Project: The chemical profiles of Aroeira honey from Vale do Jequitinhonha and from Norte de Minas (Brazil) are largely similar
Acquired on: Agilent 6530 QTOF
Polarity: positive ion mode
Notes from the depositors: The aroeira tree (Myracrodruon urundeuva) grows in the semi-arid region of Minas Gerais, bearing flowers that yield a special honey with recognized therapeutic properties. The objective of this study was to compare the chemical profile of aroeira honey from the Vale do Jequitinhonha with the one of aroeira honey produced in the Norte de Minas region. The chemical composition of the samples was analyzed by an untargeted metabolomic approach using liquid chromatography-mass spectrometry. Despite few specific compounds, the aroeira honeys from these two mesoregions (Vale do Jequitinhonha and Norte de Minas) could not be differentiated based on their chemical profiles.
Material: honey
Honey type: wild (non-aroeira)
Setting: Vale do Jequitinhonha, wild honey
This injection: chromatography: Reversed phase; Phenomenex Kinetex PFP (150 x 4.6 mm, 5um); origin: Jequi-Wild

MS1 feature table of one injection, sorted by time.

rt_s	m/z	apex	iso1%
167	599.111	9.8e2	-
168	170.034	2.9e3	-
168	739.169	2.1e3	-
168	293.167	1.7e3	-
168	417.049	1.6e3	-
168	266.998	1.4e3	-
168	190.029	1.0e3	-
168	156.978	9.5e2	-
168	397.096	3.9e3	-
168	307.103	1.6e3	-
168	176.035	1.4e3	-
168	350.118	1.3e3	-
168	211.018	1.3e3	-
168	431.166	1.2e3	-
168	467.065	9.6e2	-
169	106.065	3.9e3	-
169	296.577	3.0e3	-
169	337.023	2.7e3	-
169	309.051	2.4e3	-
169	475.075	1.8e3	-
169	122.096	1.7e3	-
169	608.189	1.7e3	-
169	266.073	1.6e3	-
169	189.040	1.1e3	-
169	249.030	3.7e3	-
169	287.074	3.7e3	-
169	337.163	3.1e3	-
169	173.029	2.9e3	-
169	230.100	2.2e3	-
169	157.048	1.7e3	-
169	175.019	1.7e3	-
169	171.022	1.6e3	-
169	607.117	1.6e3	-
169	131.017	1.3e3	-
169	198.053	1.3e3	-
169	144.023	1.2e3	-
169	259.112	1.1e3	-
169	423.068	1.1e3	-
170	265.001	3.5e3	-
170	325.023	2.6e3	-
170	465.068	2.5e3	-
170	627.119	2.0e3	-
170	300.978	1.8e3	-
170	691.214	1.8e3	-
170	140.962	1.7e3	-
170	129.054	1.4e3	-
170	103.040	1.3e3	-
170	495.074	1.3e3	-
170	199.058	1.3e3	-
170	362.977	1.3e3	-
170	557.080	1.3e3	-
170	113.057	1.2e3	-
170	413.084	1.2e3	-
170	545.128	1.2e3	-
170	333.073	1.1e3	-
170	128.986	3.2e3	-
170	145.009	3.2e3	-
170	293.144	2.6e3	-
170	167.025	2.0e3	-
170	431.098	2.0e3	-
170	427.072	1.9e3	-
170	479.047	1.9e3	-
170	325.070	1.6e3	-
170	253.117	1.4e3	-
170	197.036	1.4e3	-
170	527.069	1.2e3	-
170	116.012	1.2e3	-
171	169.008	3.6e3	-
171	411.091	3.0e3	-
171	377.104	2.8e3	-
171	274.131	2.8e3	-
171	577.144	2.2e3	-
171	205.030	1.7e3	-
171	396.185	1.6e3	-
171	110.068	1.6e3	-
171	324.129	1.4e3	-
171	214.040	1.2e3	-
171	125.069	1.2e3	-
171	246.133	1.2e3	-
171	563.140	1.0e3	-
171	423.170	1.0e3	-
171	591.144	9.8e2	-
171	531.066	9.6e2	-
171	319.150	3.4e3	-
171	114.948	3.4e3	-
171	204.979	1.9e3	-
171	215.016	1.3e3	-
171	380.184	1.1e3	-
171	347.004	1.0e3	-
171	151.038	1.0e3	-
171	322.119	1.0e3	-
172	114.997	2.6e3	-
172	113.023	2.1e3	-
172	301.017	1.6e3	-
172	114.062	1.6e3	-
172	136.992	1.2e3	-
172	422.166	3.9e3	-
172	199.034	2.5e3	-
172	310.149	1.9e3	-
172	442.117	1.6e3	-
172	150.113	1.3e3	-
172	156.958	1.1e3	-
172	168.958	1.0e3	-
173	133.050	3.5e3	-
173	190.031	2.4e3	-
173	379.062	2.4e3	-
173	271.077	2.3e3	-
173	304.102	2.2e3	-
173	265.049	1.8e3	-
173	332.969	1.8e3	-
173	229.027	1.7e3	-
173	462.160	1.7e3	-
173	257.057	9.7e2	-
173	289.090	3.4e3	-
173	179.056	2.0e3	-
173	481.114	1.5e3	-
173	276.143	1.5e3	-
173	261.055	1.4e3	-
173	296.122	1.3e3	-
173	437.059	1.3e3	-
173	361.590	1.2e3	-
173	401.086	1.2e3	-
173	163.062	1.1e3	-
173	431.002	1.0e3	-
174	525.139	2.2e3	-
174	212.055	1.5e3	-
174	395.029	1.5e3	-
174	137.017	1.4e3	-
174	515.090	1.4e3	-
174	390.140	1.2e3	-
174	112.997	1.2e3	-
174	595.088	1.1e3	-
174	127.074	1.1e3	-
174	557.153	1.1e3	-
174	352.082	1.1e3	-
174	102.997	1.1e3	-
174	851.255	9.8e2	-
174	451.032	1.7e3	-
174	110.012	1.3e3	-
174	266.993	1.2e3	-
174	313.050	1.1e3	-
174	318.130	1.1e3	-
174	420.181	1.1e3	-
174	283.040	1.0e3	-
175	159.022	1.9e3	-
175	244.117	1.9e3	-
175	333.078	1.8e3	-
175	241.029	1.7e3	-
175	577.128	1.7e3	-
175	288.105	1.3e3	-
175	476.144	1.1e3	-
175	387.040	9.8e2	-
175	284.995	9.5e2	-
175	140.986	2.5e3	-
175	204.123	1.8e3	-
175	126.969	1.8e3	-
175	439.140	1.4e3	-
175	450.161	1.3e3	-
176	289.053	1.5e3	-
176	270.102	1.4e3	-
176	264.993	1.1e3	-
176	199.058	9.9e2	-
176	497.059	2.7e3	-
176	236.056	2.2e3	-
176	673.216	1.6e3	-
176	481.151	1.4e3	-
176	287.124	1.4e3	-
176	176.967	1.4e3	-
176	295.025	1.2e3	-
176	117.056	1.1e3	-
176	290.125	1.1e3	-
176	394.169	1.0e3	-
177	291.106	3.8e3	-
177	270.967	3.6e3	-
177	280.136	2.8e3	-
177	234.148	1.8e3	-
177	309.125	1.6e3	-
177	227.049	1.6e3	-
177	272.567	1.4e3	-
177	293.049	1.1e3	-
177	495.024	1.0e3	-
177	288.109	3.2e3	-
177	271.081	2.1e3	-
177	275.125	1.6e3	-
177	207.030	1.5e3	-
177	114.968	1.1e3	-
177	128.955	1.0e3	-
178	122.097	3.5e3	-
178	121.030	3.2e3	-
178	185.041	2.2e3	-
178	154.087	2.0e3	-
178	241.946	1.6e3	-
178	279.158	1.5e3	-
178	161.060	1.5e3	-
178	112.955	1.2e3	-
178	315.157	1.2e3	-
178	311.007	1.1e3	-
178	641.093	1.1e3	-
178	190.109	9.7e2	-
178	319.100	3.2e3	-
